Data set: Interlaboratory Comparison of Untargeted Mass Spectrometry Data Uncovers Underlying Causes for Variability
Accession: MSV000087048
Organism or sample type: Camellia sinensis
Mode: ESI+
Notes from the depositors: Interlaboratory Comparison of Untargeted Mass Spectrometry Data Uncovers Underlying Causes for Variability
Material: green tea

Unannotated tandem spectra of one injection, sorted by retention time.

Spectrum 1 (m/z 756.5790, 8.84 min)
strong (>30%): 184.0736
medium (5-30%): 185.0753

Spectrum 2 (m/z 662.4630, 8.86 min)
strong (>30%): 184.0738
medium (5-30%): 185.0765

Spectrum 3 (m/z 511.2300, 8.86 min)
strong (>30%): 339.2878 340.2913 371.1618
medium (5-30%): 372.1639 385.2889 391.1521

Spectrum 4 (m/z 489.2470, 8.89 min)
strong (>30%): 105.0703
medium (5-30%): 106.0744 109.1046 119.0497 133.0872 155.1100 339.2939 365.1443 369.1661 371.1655 410.1309
weak (<5%): 89.0629 472.3431 475.2745

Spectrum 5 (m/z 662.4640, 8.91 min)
strong (>30%): 184.0741
medium (5-30%): 185.0769

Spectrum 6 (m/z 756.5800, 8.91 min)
strong (>30%): 184.0739
medium (5-30%): 185.0778

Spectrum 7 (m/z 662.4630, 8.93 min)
strong (>30%): 184.0740
medium (5-30%): 185.0786

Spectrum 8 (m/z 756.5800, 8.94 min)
strong (>30%): 184.0739
weak (<5%): 185.0767

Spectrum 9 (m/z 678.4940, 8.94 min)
strong (>30%): 184.0739
medium (5-30%): 185.0759

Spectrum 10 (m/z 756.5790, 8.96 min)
strong (>30%): 184.0741
medium (5-30%): 185.0769

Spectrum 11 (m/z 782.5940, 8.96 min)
strong (>30%): 184.0739
medium (5-30%): 185.0768

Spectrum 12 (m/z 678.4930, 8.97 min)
strong (>30%): 184.0740
medium (5-30%): 185.0765

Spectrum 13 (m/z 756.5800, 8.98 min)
strong (>30%): 184.0741
medium (5-30%): 185.0771

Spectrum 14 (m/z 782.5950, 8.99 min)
strong (>30%): 184.0739
medium (5-30%): 185.0779

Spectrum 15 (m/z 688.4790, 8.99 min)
strong (>30%): 184.0742
medium (5-30%): 185.0768 531.4036

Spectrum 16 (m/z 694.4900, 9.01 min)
strong (>30%): 184.0743
medium (5-30%): 185.0770

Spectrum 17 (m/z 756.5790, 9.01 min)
strong (>30%): 184.0740
medium (5-30%): 185.0769

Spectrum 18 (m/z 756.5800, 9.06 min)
strong (>30%): 184.0739
medium (5-30%): 185.0764

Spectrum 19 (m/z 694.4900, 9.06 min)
strong (>30%): 184.0739
medium (5-30%): 185.0772

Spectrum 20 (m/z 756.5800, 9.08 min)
strong (>30%): 184.0745
medium (5-30%): 185.0773

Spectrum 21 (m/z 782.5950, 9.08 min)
strong (>30%): 184.0739
medium (5-30%): 185.0774

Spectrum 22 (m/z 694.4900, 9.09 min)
strong (>30%): 184.0740
weak (<5%): 185.0765

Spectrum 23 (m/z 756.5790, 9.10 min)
strong (>30%): 184.0743
medium (5-30%): 185.0774

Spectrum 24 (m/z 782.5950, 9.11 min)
strong (>30%): 184.0742
medium (5-30%): 185.0770

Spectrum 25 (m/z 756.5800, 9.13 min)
strong (>30%): 184.0741
medium (5-30%): 185.0773

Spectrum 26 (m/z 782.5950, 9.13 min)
strong (>30%): 184.0738
medium (5-30%): 185.0771

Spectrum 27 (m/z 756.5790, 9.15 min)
strong (>30%): 184.0739
medium (5-30%): 185.0773

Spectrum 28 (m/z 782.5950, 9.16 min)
strong (>30%): 184.0743
medium (5-30%): 185.0775

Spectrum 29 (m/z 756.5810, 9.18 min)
strong (>30%): 184.0739
medium (5-30%): 185.0765

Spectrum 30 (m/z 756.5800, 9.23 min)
strong (>30%): 184.0741
medium (5-30%): 185.0757

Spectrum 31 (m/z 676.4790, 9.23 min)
strong (>30%): 184.0737
medium (5-30%): 185.0742 637.4084
weak (<5%): 638.4104

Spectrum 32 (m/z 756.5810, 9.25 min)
strong (>30%): 184.0741
medium (5-30%): 185.0777

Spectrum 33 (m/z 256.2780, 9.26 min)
strong (>30%): 88.0762 102.0909 136.9325 240.2671
medium (5-30%): 69.0743 93.0733 116.1063 123.0771 123.1152 135.1187 143.0878 165.0798 176.1536 213.1531

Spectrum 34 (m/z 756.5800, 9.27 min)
strong (>30%): 184.0739
medium (5-30%): 185.0762

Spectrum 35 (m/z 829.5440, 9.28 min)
strong (>30%): 184.0738 573.4879 829.5407
medium (5-30%): 185.0775 441.2956 794.5327 796.5463 812.5366 814.5573 815.5591
weak (<5%): 413.2666 780.5505 811.5294

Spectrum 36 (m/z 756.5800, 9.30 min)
strong (>30%): 184.0737
medium (5-30%): 185.0772

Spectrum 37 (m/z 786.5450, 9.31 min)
strong (>30%): 184.0741
medium (5-30%): 185.0752 335.2586 768.5172 769.5168 770.5354 772.5482
weak (<5%): 273.1862 607.4313 609.4501 613.4813 625.4464 627.4576 645.4706

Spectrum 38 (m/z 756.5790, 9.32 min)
strong (>30%): 184.0740
medium (5-30%): 185.0767

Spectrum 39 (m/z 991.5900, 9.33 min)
strong (>30%): 740.3563 824.4521 825.4568 864.4796 905.4874 973.5465 974.5536
medium (5-30%): 741.3621 823.4435 865.4483 865.4916 866.4887 906.4852 975.5549

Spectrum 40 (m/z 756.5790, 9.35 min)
strong (>30%): 184.0743
medium (5-30%): 185.0764

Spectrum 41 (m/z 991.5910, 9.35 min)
strong (>30%): 864.4802 865.4755 905.4870 973.5475 974.5490
medium (5-30%): 740.3570 824.4488 863.4758 866.4962 881.4843 904.5134 906.4926 945.5120 975.5508

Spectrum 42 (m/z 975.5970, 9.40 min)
strong (>30%): 975.5652
weak (<5%): 974.5511 975.4763 975.6617

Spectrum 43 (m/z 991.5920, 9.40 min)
strong (>30%): 865.4619 866.4576 904.5103 905.4910 906.4876 945.5162 946.5189 973.5467 974.5545
medium (5-30%): 740.3622 824.4567 864.4848 903.5035 975.5535

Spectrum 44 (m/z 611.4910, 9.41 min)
strong (>30%): 259.2059 333.2430 335.2583 519.4209 593.4586 594.4612
medium (5-30%): 159.1179 161.1342 241.1950 261.2219 334.2458 336.2626 337.2705 537.4272

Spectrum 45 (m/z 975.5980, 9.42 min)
strong (>30%): 975.5648
weak (<5%): 974.5483 975.4615 975.6564

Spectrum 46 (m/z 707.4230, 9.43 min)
strong (>30%): 707.3979
weak (<5%): 706.5079 707.3312 707.4810

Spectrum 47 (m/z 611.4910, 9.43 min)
strong (>30%): 259.2061 333.2433 335.2599 593.4557
medium (5-30%): 147.1184 161.1335 241.1951 260.2082 261.2209 336.2619 337.2672 519.4188 537.4299 594.4611

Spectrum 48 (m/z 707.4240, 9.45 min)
strong (>30%): 184.0723

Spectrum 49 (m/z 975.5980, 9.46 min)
strong (>30%): 975.5646
medium (5-30%): 974.5510
weak (<5%): 975.4659 975.6667

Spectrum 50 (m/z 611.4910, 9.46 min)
strong (>30%): 259.2065 333.2442 335.2582 519.4217 592.2606 593.4534 594.4595
medium (5-30%): 147.1187 161.1329 241.1915 261.2228 334.2468 336.2586 537.4286

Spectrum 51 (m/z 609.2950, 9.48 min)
strong (>30%): 591.2596 592.2635
medium (5-30%): 241.1941 259.2061 333.2420 335.2585 531.2383 549.2516 550.2526 559.2305 577.2457 593.2665 593.4573 594.4559

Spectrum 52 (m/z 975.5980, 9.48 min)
strong (>30%): 975.5633
medium (5-30%): 974.5479
weak (<5%): 975.6661

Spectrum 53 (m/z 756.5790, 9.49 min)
strong (>30%): 184.0742
medium (5-30%): 185.0777

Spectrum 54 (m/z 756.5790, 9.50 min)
strong (>30%): 184.0744
medium (5-30%): 185.0773
weak (<5%): 281.0528

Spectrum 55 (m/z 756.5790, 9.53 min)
strong (>30%): 184.0740
medium (5-30%): 185.0765
weak (<5%): 281.0517 503.1093

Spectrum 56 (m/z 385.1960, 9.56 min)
strong (>30%): 105.0689 184.0726 324.3264
medium (5-30%): 83.0854 95.0899 120.0681 149.0249 177.1616 207.1730 297.2877 344.1524 367.3245 368.2937 368.3840

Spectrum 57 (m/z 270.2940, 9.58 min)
strong (>30%): 158.1547
medium (5-30%): 71.0859 159.1582
weak (<5%): 57.0706

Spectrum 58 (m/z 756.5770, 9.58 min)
strong (>30%): 184.0743
medium (5-30%): 185.0781 281.0509
weak (<5%): 659.2860

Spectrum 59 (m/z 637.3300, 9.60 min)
strong (>30%): 581.2430 582.2472
medium (5-30%): 525.1805 583.2488
weak (<5%): 526.1832

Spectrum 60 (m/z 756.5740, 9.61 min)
strong (>30%): 184.0742
medium (5-30%): 185.0769
weak (<5%): 281.0507 503.1088

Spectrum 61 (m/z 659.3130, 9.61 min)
strong (>30%): 143.0704 184.0753 241.1469
medium (5-30%): 106.0883 133.0869 283.2648 313.2791 385.1783 491.3364 496.4136 498.4201 519.3989 521.4266 645.3048

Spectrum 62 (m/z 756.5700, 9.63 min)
strong (>30%): 184.0743
medium (5-30%): 185.0776
weak (<5%): 281.0511

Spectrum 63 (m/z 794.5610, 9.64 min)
strong (>30%): 184.0740 776.5224 777.5264
medium (5-30%): 185.0768 778.5259

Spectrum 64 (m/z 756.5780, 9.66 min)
strong (>30%): 184.0743
medium (5-30%): 185.0773
weak (<5%): 281.0523 503.1104

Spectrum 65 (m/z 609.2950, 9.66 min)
strong (>30%): 591.2608 592.2642
medium (5-30%): 531.2390 532.2447 559.2332 593.2654
weak (<5%): 560.2394

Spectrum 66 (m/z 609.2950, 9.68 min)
strong (>30%): 591.2605 592.2633
medium (5-30%): 531.2399 532.2456 559.2346 593.2637
weak (<5%): 560.2405

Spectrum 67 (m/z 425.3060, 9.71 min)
strong (>30%): 385.1784
medium (5-30%): 301.1394 315.1216 365.1940 366.1971 386.1824 387.1789
weak (<5%): 167.1048 281.1359

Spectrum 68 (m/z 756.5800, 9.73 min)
strong (>30%): 184.0741
medium (5-30%): 185.0765 281.0515
weak (<5%): 429.0896 503.1076

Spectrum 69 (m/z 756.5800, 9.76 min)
strong (>30%): 184.0744
medium (5-30%): 281.0520
weak (<5%): 185.0761 429.0888 503.1085

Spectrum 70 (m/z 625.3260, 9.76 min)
strong (>30%): 89.0610 133.0879 283.2640 291.1918 335.2577 385.1821 505.1369 527.1196 551.2646 552.2733 565.2806 593.2406 593.2654
medium (5-30%): 587.5417

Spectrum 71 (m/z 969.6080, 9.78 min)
strong (>30%): 969.5749
weak (<5%): 968.5595 969.6756 969.7366

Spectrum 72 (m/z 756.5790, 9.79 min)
strong (>30%): 184.0743
medium (5-30%): 185.0781 281.0524
weak (<5%): 429.0890 503.1077

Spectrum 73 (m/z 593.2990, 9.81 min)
strong (>30%): 533.2540

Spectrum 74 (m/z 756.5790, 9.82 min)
strong (>30%): 184.0742
medium (5-30%): 185.0767 281.0516 429.0890 503.1077

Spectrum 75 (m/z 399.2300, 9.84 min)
strong (>30%): 156.1385 199.0746 243.0741
medium (5-30%): 57.0696 283.2658 299.1611 300.1431 311.2918

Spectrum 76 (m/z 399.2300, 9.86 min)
strong (>30%): 156.1366 199.0737 243.0736 283.2657 296.2950 299.1615 300.1374 311.2966 357.1483 358.1445 385.7983
medium (5-30%): 57.0698 101.0976 283.2520

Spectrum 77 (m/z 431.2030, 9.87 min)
strong (>30%): 243.0724 244.0789 311.2934 367.2365
medium (5-30%): 85.0999 123.1174 149.0232 156.1389 210.0951 211.1044 321.1410 330.2739 332.1143 355.2840

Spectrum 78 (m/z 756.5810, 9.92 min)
strong (>30%): 184.0742
medium (5-30%): 185.0777 281.0508 429.0893 503.1068
weak (<5%): 221.0846 355.0701 596.4756

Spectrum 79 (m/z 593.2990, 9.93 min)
strong (>30%): 533.2548

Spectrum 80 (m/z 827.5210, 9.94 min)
strong (>30%): 184.0740 578.3058 662.3998 663.4031 702.4307 811.4974 812.5007
medium (5-30%): 519.2883 579.3094 661.3921 691.4048 703.4258 743.4335 813.5076

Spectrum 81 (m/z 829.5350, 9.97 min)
strong (>30%): 184.0736 578.3047 662.3984 663.4015 702.4297 811.4940 812.4987
medium (5-30%): 519.2912 579.3106 661.3915 691.4023 703.4211 743.4333 813.5050

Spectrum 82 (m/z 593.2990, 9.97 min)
strong (>30%): 533.2506

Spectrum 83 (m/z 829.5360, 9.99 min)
strong (>30%): 578.3056 662.3997 663.4025 702.4295 703.4190 811.4962 812.4996
medium (5-30%): 184.0738 579.3091 661.3905 691.4025 704.4161 743.4355 813.5065

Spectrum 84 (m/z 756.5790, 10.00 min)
strong (>30%): 184.0738
medium (5-30%): 185.0775 281.0507 429.0893 503.1069 596.4769
weak (<5%): 355.0715

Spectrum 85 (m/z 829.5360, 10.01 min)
strong (>30%): 662.3986 702.4301 703.4197 743.4357 811.4954 812.5001
medium (5-30%): 578.3067 663.4021 701.4224 704.4169 719.4326 744.4376 783.4648 813.5040

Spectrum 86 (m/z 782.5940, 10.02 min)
strong (>30%): 184.0740
medium (5-30%): 185.0780

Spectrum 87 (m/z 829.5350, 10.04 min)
strong (>30%): 702.4299 703.4132 704.4124 743.4361 744.4379 783.4637 811.4948 812.5003
medium (5-30%): 662.3992 701.4242 705.4131 719.4343 742.4594 784.4683

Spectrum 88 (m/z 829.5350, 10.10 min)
strong (>30%): 703.4026 742.4609 743.4443 783.4645 784.4681 811.4954
medium (5-30%): 704.4055 705.4111 741.4529 744.4403 759.4662 785.4709 812.4993 813.5032

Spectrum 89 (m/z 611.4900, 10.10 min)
strong (>30%): 241.1938 259.2058 333.2434 335.2581 519.4202 593.4575 594.4581
medium (5-30%): 161.1345 260.2104 261.2216 334.2473 336.2613 337.2715 537.4278

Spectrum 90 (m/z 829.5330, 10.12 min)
strong (>30%): 703.4035 783.4636 784.4667 811.4939
medium (5-30%): 184.0738 702.4215 704.4055 742.4630 743.4216 743.4637 744.4438 785.4716 812.5004 813.5042

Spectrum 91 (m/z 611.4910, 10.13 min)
strong (>30%): 259.2058 333.2432 335.2571 593.4555 594.4594
medium (5-30%): 147.1179 241.1939 260.2086 261.2206 334.2466 336.2616 519.4185 537.4293 539.2415
